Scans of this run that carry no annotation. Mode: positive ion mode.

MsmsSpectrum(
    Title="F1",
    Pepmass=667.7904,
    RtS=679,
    peak_list=[(64.976, 2), (216.926, 1), (665.948, 4), (666.208, 11), (667.789, 100)]
)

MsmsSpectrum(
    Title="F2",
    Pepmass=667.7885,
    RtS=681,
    peak_list=[(226.946, 1), (665.955, 7), (666.209, 7), (667.788, 100)]
)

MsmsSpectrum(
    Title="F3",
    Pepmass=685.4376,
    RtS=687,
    peak_list=[(667.460, 1), (667.788, 1), (685.438, 100)]
)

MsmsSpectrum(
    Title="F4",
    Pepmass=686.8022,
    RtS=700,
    peak_list=[(64.978, 1), (80.947, 1), (90.974, 2), (129.985, 1), (158.964, 2), (679.445, 1), (686.802, 100)]
)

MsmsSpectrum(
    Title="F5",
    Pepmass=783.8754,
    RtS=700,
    peak_list=[(90.977, 4), (158.963, 6), (216.918, 5), (226.951, 11), (764.184, 5), (764.540, 7), (764.861, 6), (781.185, 4), (782.192, 6), (783.878, 100)]
)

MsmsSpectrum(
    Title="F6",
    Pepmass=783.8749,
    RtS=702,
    peak_list=[(129.986, 3), (158.962, 5), (216.923, 4), (226.952, 5), (686.810, 2), (764.532, 4), (781.183, 4), (782.196, 6), (783.876, 100)]
)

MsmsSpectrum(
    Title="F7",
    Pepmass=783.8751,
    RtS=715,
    peak_list=[(90.975, 1), (158.965, 1), (216.924, 2), (226.950, 3), (781.196, 1), (782.181, 1), (783.875, 100)]
)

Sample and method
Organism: Homo sapiens
MS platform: maXis
Method: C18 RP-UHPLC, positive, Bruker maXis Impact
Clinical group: pregnant
Material: vaginal swab
Treatment: before probiotic supplement
Title: Seed - Probiotic Supplement During Pregnancy
Tags: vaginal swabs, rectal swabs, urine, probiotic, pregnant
